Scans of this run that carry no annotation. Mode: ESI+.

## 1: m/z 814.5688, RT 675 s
strong (>30%): 814.5584
medium (5-30%): 184.0712 812.5898 591.5005 196.0692 159.1530 323.1122 755.5029 757.5194 603.4317 811.5477 323.1590 365.1232 377.1611 592.5051 601.4272 641.4005 313.2770 703.4293 316.1703 293.6941 702.4272 794.6156 449.3139 531.3659 610.5298 788.5642 759.5065

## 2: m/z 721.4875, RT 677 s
strong (>30%): 719.4690 721.4859 267.0882
medium (5-30%): 361.2737 221.0812 364.2585 583.5066 184.0743 661.4663 285.0951 685.4497 607.3495 249.0774 348.1389 266.2859 718.5054 391.2684 283.0866 284.3003 203.0706 265.0692 547.3386 266.0761 718.5886 484.2855 286.0976 706.5585 362.2740

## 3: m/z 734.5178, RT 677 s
strong (>30%): 734.5148
medium (5-30%): 492.3328 732.5572 493.3263 732.5038 184.0727 623.4103 556.5015 305.1686 622.3949 409.1779 378.2823 500.3835 337.0980 155.0143 359.2643 229.1646 465.2409 449.2179 674.4663 550.5047 328.2581 361.2776 439.3808 597.5244 105.0700 236.1480 482.3848

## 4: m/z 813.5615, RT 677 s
strong (>30%): 813.5598
medium (5-30%): 753.5328 323.1158 184.0732 704.4341 754.5446 591.4982 601.4200 701.4280 671.5594 305.0948 756.5378 809.5389 353.2625 362.1556 811.4338 288.1532 811.5102 565.3621 643.4282 757.5429 623.4280 259.0904 270.1444 153.0509 316.1531 644.4232 313.2762

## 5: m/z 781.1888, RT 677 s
strong (>30%): 184.0724
medium (5-30%): 778.5644 778.6516 779.6248 779.5543 781.1832 185.0757 124.9983 333.1639 200.1339 706.5236 764.5546
weak (<5%): 777.5621 169.0862 765.5614 278.1062 779.2354 186.0871 196.0841 371.0932 558.2169 361.2763 445.1167 777.3246 563.2220 705.5399 779.4860 372.0933

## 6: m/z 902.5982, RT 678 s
strong (>30%): 902.5972 349.1302
medium (5-30%): 842.5699 899.5940 900.5933 388.1765 845.5391 331.1164 406.1856 367.1412 360.1819 303.1227 846.5479 405.1940 843.5751 730.4491 423.2001 285.1103 275.1338 309.1378 296.1663 731.4509 342.1676 364.1731 782.5463 350.1307 840.5638 313.1051

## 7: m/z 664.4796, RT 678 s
strong (>30%): 664.4824 662.4930
medium (5-30%): 552.3475 396.2461 334.2032 661.4972 440.2248 550.3684 661.4638 278.1409 661.5630 324.1398 438.2442 394.2209 262.1380 232.1317 260.1305 660.5108 317.2021 509.3642 398.2201 492.3313 115.0849 496.2762 622.4528 551.3770 234.1495 436.2823

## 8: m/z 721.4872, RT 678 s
strong (>30%): 721.4836 719.4706 361.2743 364.2582
medium (5-30%): 267.0871 661.4578 221.0800 249.0759 583.5082 260.2344 266.2888 362.2808 607.3434 706.5700 97.1036 544.4983 549.3444 223.0922 265.0705 348.1448 193.0825 341.1670 279.2723 707.5728 267.2853 484.2786 184.0736 189.1626

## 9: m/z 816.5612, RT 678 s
strong (>30%): 816.5593 323.1132 814.5562
medium (5-30%): 813.5592 305.1035 259.0962 759.5010 277.1059 756.5332 760.5042 704.4384 647.3746 237.1178 753.5488 287.0868 644.4089 184.0738 324.1167 362.1617 272.1605 761.5126 754.5275 360.1438 265.1099 707.3950 361.1575 231.1006 379.1745

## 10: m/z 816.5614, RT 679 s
strong (>30%): 816.5605 305.1031 323.1130 814.5529 759.4962 813.5593 259.0972
medium (5-30%): 756.5353 277.1054 760.5098 707.3929 287.0935 644.4137 647.3784 306.1046 379.1769 753.5366 324.1161 754.5382 362.1581 184.0752 265.1068 445.2560 231.1041 755.5445 761.5085 290.1787 704.4351

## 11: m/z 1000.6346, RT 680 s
strong (>30%): 1000.6297
medium (5-30%): 444.2037 940.6060 943.6293 398.2043 941.6131 381.1885 426.1943 919.6606 996.6573 380.1985 998.6968 942.6255 997.6423 996.5990 482.2518
weak (<5%): 599.3742 995.6351 449.2004 880.5825 407.1788 447.2088 465.2448 888.5018 352.1802 381.2420 417.2204 363.1674

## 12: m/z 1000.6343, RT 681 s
strong (>30%): 1000.6340
medium (5-30%): 444.2000 942.6408 997.6573 404.2103 940.6201 941.6199 998.6662 416.2021 998.7047 881.5820 398.1985 500.2604 426.1896 880.5887
weak (<5%): 352.1915 519.2739 274.1403 380.1788 996.6353 658.2920 386.2068 405.2111 943.6251 447.2888 370.2012 653.2551 445.2084

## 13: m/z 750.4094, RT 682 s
strong (>30%): 709.3804 711.3807 710.3846
medium (5-30%): 712.3823
weak (<5%): 693.3497 713.3832 184.0726 694.3522 359.2568 654.3169 750.4064 695.3485 653.3224 609.5233 392.2881 696.3443 711.5247

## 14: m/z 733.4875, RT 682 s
strong (>30%): 733.4861
medium (5-30%): 621.3596 279.0880 730.5251 184.0736 235.0964 561.3448 731.5318 509.2373
weak (<5%): 617.3987 449.2130 492.3268 570.5484 280.0888 622.3743 571.5465 236.0997 207.1026 205.0838 239.0905 556.5024 323.1094 574.5231 251.0937 203.1045 363.2675 241.2047 597.5256

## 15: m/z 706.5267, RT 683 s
strong (>30%): 706.5233
medium (5-30%): 594.3996 482.2759 306.1374 595.3960 324.1405 704.5015 392.2806 702.5007 438.2872 703.5091 352.1408 353.1640 307.1517 260.1350 184.0720 280.1572 334.1196 483.2781 316.1191 370.1485 279.0786 278.1359 326.1593 548.3900 704.5842 123.1665 530.0880

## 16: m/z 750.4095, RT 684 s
strong (>30%): 709.3820 711.3811 710.3837
medium (5-30%): 712.3831
weak (<5%): 693.3467 713.3859 695.3491 653.3161 694.3541 750.4073 696.3547

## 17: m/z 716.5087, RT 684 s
strong (>30%): 716.5057 335.2195
medium (5-30%): 391.2812 262.2500 713.5032 463.3037 279.0854 519.3563 694.5560 151.0709 466.2925 184.0747 520.3635 165.0912 336.2206 695.5643 263.2531 250.2454 713.4047 533.5126 713.7434 604.3912 151.1157 198.0573 609.3683 696.5641 195.0822 212.1078

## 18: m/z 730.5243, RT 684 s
strong (>30%): 279.0865 730.5219 621.3605 673.4669 235.0964 561.3392 207.1038 728.5064
medium (5-30%): 618.4010 617.3962 251.0936 562.3397 622.3665 674.4686 233.0823 353.1560 297.0979 217.0897 184.0728 539.3534 261.0763 619.4016 280.0874 189.0916 187.0766 215.0690 509.2314 279.1552

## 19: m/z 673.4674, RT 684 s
strong (>30%): 673.4627
medium (5-30%): 561.3429 449.2090 670.5130 450.2033 670.4668 174.1299 393.3769 319.0745 666.4872 671.5635 115.0884 562.3364 164.9260 157.1699 184.0788
weak (<5%): 432.2058 563.3500 671.4582

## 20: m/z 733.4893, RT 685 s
strong (>30%): 733.4867
medium (5-30%): 279.0877 673.4659 561.3405 730.5218 621.3619 235.0970 674.4712 207.1012
weak (<5%): 251.0909 261.0754 297.0982 731.5266 233.0812 562.3427 280.0896 449.2134 618.3972 617.4033 189.0934 675.4728 217.0867 622.3653 184.0735 505.2802 298.0999 450.2178 205.0859

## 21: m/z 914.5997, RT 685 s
strong (>30%): 914.5994
medium (5-30%): 418.1885 854.5773 855.5861 856.5914 332.1832 382.1647 360.1801 400.1756 378.1938 857.5886
weak (<5%): 912.6289 419.1894 372.1787 794.5530 742.4500 743.4494 379.1881 401.1750 327.1661 326.1768 911.6405 344.1844 858.5767 474.2479 804.4927 354.1701 296.1660

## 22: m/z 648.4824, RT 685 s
strong (>30%): 648.4812
medium (5-30%): 286.1435 406.2218 378.2260 379.2268 646.4775 188.1097 189.1605 645.4803 347.1747 190.1240 304.1564 226.1211 291.1156 332.2222 441.2962 518.3502 245.1152 337.1016 205.0836 244.1344 538.3487 287.1447 323.1708 517.1125 276.1613 258.1460 263.1254

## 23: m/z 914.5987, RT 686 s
strong (>30%): 914.5939
medium (5-30%): 418.1847 854.5761 856.5900 855.5824 912.6342 378.1930 400.1800 332.1837 911.6409
weak (<5%): 857.5945 354.1714 802.4722 794.5406 419.1891 360.1804 314.1716 798.4980 744.4650 344.1858 372.1817 742.4409 326.1754 296.1593 456.2392 683.4255 723.4708 373.1815

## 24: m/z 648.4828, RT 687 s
strong (>30%): 648.4807
medium (5-30%): 286.1429 378.2271 190.1216 406.2183 322.1603 379.2332 347.1764 304.1544 291.1125 245.1210 188.1053 226.1214 441.2914 258.1488 332.2192 147.1122 332.1440 645.5015 287.1433 646.4785 297.1032 175.1073 462.2761 279.0846 574.4114
weak (<5%): 262.1113 348.1792

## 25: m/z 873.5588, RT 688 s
strong (>30%): 873.5612 595.2551 535.2347 593.2767 871.5722
medium (5-30%): 596.2632 594.2694 533.2568 813.5449 536.2351 537.2395 184.0719 592.2737 815.5599 754.5186 870.5926 360.1472 461.2428 565.2795 344.2300 390.1526 810.5800 137.1426 552.3321 634.4057
weak (<5%): 507.2013 870.5480 723.5378

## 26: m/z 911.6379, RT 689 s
strong (>30%): 911.6302 854.5764 856.5873 477.3149 400.1739 855.5944 360.1784 418.1827
medium (5-30%): 314.1782 332.1815 358.1636 794.5420 909.6183 908.5568 378.1909 415.2159 326.1743 419.1913 563.3743 742.4526 296.1679 744.4825 744.5437 804.4877 433.2320 342.1683 401.1792 573.3857

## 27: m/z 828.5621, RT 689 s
strong (>30%): 828.5594
medium (5-30%): 334.1651 770.5491 374.1606 768.5396 718.4522 306.1728 328.1588
weak (<5%): 375.1615 769.5453 300.1585 826.1087 719.4565 302.1821 825.6014 656.4145 658.4271 717.4285 716.4355 352.1700 445.2565 335.1678 350.1610 329.1588 288.1599 289.1610 295.1181 332.1518

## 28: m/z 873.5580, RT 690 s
strong (>30%): 873.5532 595.2556 535.2382 596.2574
medium (5-30%): 536.2386 594.2496 871.5710 567.2543 593.2733 534.2584 597.2543 592.2735 184.0726 268.1475 870.5706 283.2203 118.0861 537.2411 533.2548 476.0615 811.6099
weak (<5%): 814.5496 347.1861 845.5603 420.2714 813.5379 869.5945 647.4473

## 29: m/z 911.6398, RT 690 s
strong (>30%): 378.1898 911.6385 360.1831 856.5856 854.5640 418.1844 855.5803 525.2456 907.5723 742.4460 400.1711 415.2199 796.5615
medium (5-30%): 908.5479 851.5968 332.1903 333.1938 324.1591 908.6611 321.1266 857.5981 331.1685 296.1682 684.4393 540.3853 798.5139 286.1801 305.1815

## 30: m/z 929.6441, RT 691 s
strong (>30%): 929.6400 607.2565
medium (5-30%): 869.6201 870.6235 367.1859 349.1780 451.2415 409.1987 926.6505 563.3786 321.2086 925.6781 321.1798 608.2543 332.1591 872.5958 390.1917 583.3768 885.5483 204.1347 564.2537 818.5292 817.5120 461.3076 871.6191 652.2699 927.7235 847.6476

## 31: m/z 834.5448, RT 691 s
strong (>30%): 831.5766 830.5710 834.5444 295.1173
medium (5-30%): 832.5814 277.1091 659.4322 249.1103 334.1683 773.5138 771.5555 661.3878 658.4208 259.0957 335.1726 337.1277 278.1072 296.1206 288.1612 184.0720 719.4526 289.1658 770.5618 294.1819 270.1506 660.4289 260.1616 832.4497

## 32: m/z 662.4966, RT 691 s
strong (>30%): 662.4960
medium (5-30%): 550.3688 438.2429 420.3101 551.3802 659.4517
weak (<5%): 130.1591 337.1660 115.0841 421.3147 552.3804 101.0653 439.2496 660.5563 448.3024 449.2855 233.1588 532.4100 518.3221 421.2489 196.0600 336.1796 659.5522 440.2364 660.4691 420.2383 308.1825 366.3055

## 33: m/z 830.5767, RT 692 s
strong (>30%): 830.5746 828.5609
medium (5-30%): 295.1169 770.5515 334.1648 374.1602 288.1584 771.5555 335.1670 768.5390 658.4249 277.1084 769.5397 656.4231 352.1747 306.1707 249.1105 773.5104 332.1519
weak (<5%): 772.5607 716.4360 710.5330 270.1512 718.4476 302.1697 392.1703 575.3583 260.1699

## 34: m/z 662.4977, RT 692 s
strong (>30%): 662.4963
medium (5-30%): 550.3709 421.3041 438.2408 308.1799 551.3690 420.3093 659.4585 354.1870 660.5555 337.1640 336.1841
weak (<5%): 273.1733 224.0505 439.2412 321.2943 660.5048 338.1676 466.3139 309.1715 225.0396 448.3022 589.3915 308.2327 352.2502 451.3253 439.2002 466.3638

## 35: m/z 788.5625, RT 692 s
strong (>30%): 788.5629 184.0732
medium (5-30%): 786.5883 784.5988 785.5944 376.3209 146.9849 608.5045 610.4810 470.2864 727.5036 268.2552 709.3741 293.1699 353.9394 741.4089
weak (<5%): 315.1241 461.2781 269.1262 297.0979 772.5313 376.2914 287.1310 785.7156 784.6685 753.3542 771.5444

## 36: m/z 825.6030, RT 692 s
strong (>30%): 825.5967 768.5363 334.1661 374.1574 316.1521 823.5848 770.5511 658.4271 477.3192 306.1693 288.1579 769.5433
medium (5-30%): 352.1725 486.3541 716.4360 598.4089 332.1479 575.3550 656.4149 335.1699 822.5565 710.5370 718.4495 350.1602 286.1422 272.1627 310.1438 304.1583

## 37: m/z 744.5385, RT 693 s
strong (>30%): 709.3816 744.5397 742.5201
medium (5-30%): 632.4099 308.1476 693.3427 263.2545 631.3989 710.3840 122.0969 630.3986 520.2962 502.2810
weak (<5%): 741.6482 234.1551 280.2665 262.2561 184.0764 495.3241 205.0886 290.1423 688.4930 151.0400 724.5817 269.1021 544.5034 711.3892 473.3752

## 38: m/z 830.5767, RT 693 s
strong (>30%): 830.5745 828.5593
medium (5-30%): 334.1664 295.1177 770.5518 771.5574 658.4278 277.1078 768.5377 288.1618 306.1703 769.5400 316.1552 352.1734 656.4050 718.4483
weak (<5%): 337.1271 249.1134 374.1565 710.5274 231.0991 659.4347 772.5507 575.3561 335.1703 716.4249 332.1516 270.1491

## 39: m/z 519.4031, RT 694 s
strong (>30%): 519.4022
medium (5-30%): 517.3645 237.1487 219.1408 516.3804 270.3131
weak (<5%): 477.3523

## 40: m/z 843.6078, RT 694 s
strong (>30%): 843.6049 784.5799 783.5873
medium (5-30%): 503.2595 671.4603 785.5793 217.1006 306.1349 323.1600 193.1316 453.3073 731.4774 649.4761 839.5788 650.4857 647.4511 762.5967 389.2796 840.5591 786.5752 435.2894 670.4224 672.4510 840.4929 351.1005 334.1614 184.0726 732.4837

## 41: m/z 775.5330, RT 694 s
strong (>30%): 775.5328
medium (5-30%): 184.0739 663.4076 772.5268 773.5360 664.4039 514.4014 491.2780 665.4075 125.1010 425.2540 773.3423 533.2761 694.4679 185.0709 473.0702 605.3947 307.0858 551.2845 645.4094 664.5151 716.4987 662.3966 772.6149

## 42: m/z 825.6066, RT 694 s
strong (>30%): 770.5568 334.1661 825.5980 768.5416 658.4295 260.1652 352.1776 306.1676 374.1619 316.1541 598.4094 288.1601
medium (5-30%): 656.4111 295.1194 718.4509 710.5296 486.2832 184.0733 332.1474 317.1550 242.1545 270.1477 330.1718 304.1528 331.1869 771.5644 302.1778 477.3153

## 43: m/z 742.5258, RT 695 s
strong (>30%): 742.5233 251.0922
medium (5-30%): 630.3956 205.0857 632.4116 687.4818 269.1015 223.0966 575.3521 463.2303 631.4007 635.3767 684.5112 518.2737 520.2870 308.1495
weak (<5%): 460.2701 252.0957 740.6428 572.3838 493.3498 515.3243 688.4689 262.1457 553.3744 233.0831 236.1515 739.6091

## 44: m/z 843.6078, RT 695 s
strong (>30%): 843.6075
medium (5-30%): 783.5813 217.1064 784.5868 323.1653 565.2350 122.1002 649.4728 840.5114 325.1597 306.1340 519.4149 617.5085 670.4214 761.6063 840.5762 519.3513 277.1548 497.3347 315.9589 673.4683 785.5643 503.2415 407.2840 671.4612 584.2662
weak (<5%): 105.0691 242.1165

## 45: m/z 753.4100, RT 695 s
strong (>30%): 709.3807 711.3805 710.3841 712.3834
medium (5-30%): 749.5091 750.5168 713.3868
weak (<5%): 359.2580 236.1488 696.3505 184.0717 751.5438 637.3776 253.1026 653.3094 251.0917 693.3542 392.2911 325.0890 393.2956 252.0916 654.3231 234.0878 260.2464 631.4337 695.3368 206.0918 217.0898

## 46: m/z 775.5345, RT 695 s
strong (>30%): 775.5301
medium (5-30%): 663.4073 184.0721 664.4075 773.5280 772.6106 552.2945 715.5090 772.5382 597.4925 251.0895 551.2803 665.4255
weak (<5%): 343.1906 363.1772 512.3381 645.3947 533.2735 462.2270 293.1400

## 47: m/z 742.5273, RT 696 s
strong (>30%): 251.0922 742.5244
medium (5-30%): 575.3550 687.4794 269.1014 205.0865 630.3981 233.0816 308.1491 684.5118 223.0977 635.3763 572.3901 463.2290 518.2701 553.3788 632.4082 460.2683 523.2515 252.0945 685.5157 317.1725
weak (<5%): 631.3980 573.3989 740.6304 133.1035 234.1531 189.0938

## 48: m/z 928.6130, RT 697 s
strong (>30%): 928.6109
medium (5-30%): 390.1923 868.5901 372.1828 869.6028 326.1750 344.1852 925.6453 870.6223 298.1825 327.1816 756.4720
weak (<5%): 391.1921 696.4550 808.5768 122.0997 429.2214 926.6525 584.3047 563.3619 410.1912 355.1706 535.2315 373.1883 299.1288 607.2487 331.2308 886.5943

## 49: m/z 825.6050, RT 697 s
strong (>30%): 825.5935 334.1638 770.5547 288.1625 658.4250 768.5437 352.1753
medium (5-30%): 332.1501 477.3192 316.1539 374.1580 486.3555 656.4103 771.5576 718.4494 184.0722 335.1633 657.4101 306.1691 314.1420 350.1693 823.5836 207.1354 310.1495 822.6165 242.1567 710.5334 353.1773

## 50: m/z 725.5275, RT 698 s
strong (>30%): 269.1034 251.0912 381.2301 250.1461 382.2279 361.2718
medium (5-30%): 293.1678 553.3716 666.5280 270.1042 493.3571 308.1513 252.0925 233.0815 725.5283 311.1102 205.0869 685.4348 512.3497 723.4999 494.3476 723.6519 597.4315 208.1371 438.2863 268.8060 554.3764 596.4062

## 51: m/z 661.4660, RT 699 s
strong (>30%): 661.4659
medium (5-30%): 549.3384 251.0888 477.3255 269.0998 225.0782 308.1487 437.2092 549.3989 270.0992 550.3425 658.4976 490.3151 489.3211 549.2615 177.0885 478.3158 233.0753 602.4314 377.1906 262.1534 337.2063 330.2104 199.1420
weak (<5%): 659.4883 336.1934 163.1388 223.0935

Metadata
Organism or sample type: Tunicata
MS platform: Bruker Maxis qTOF
Preparation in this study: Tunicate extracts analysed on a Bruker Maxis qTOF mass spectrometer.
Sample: material: tunicate extract; method: Bruker Maxis qTOF; setting: South Africa marine collection
Project: South African Tunicate Collection
Tags: Tunicates
Accession: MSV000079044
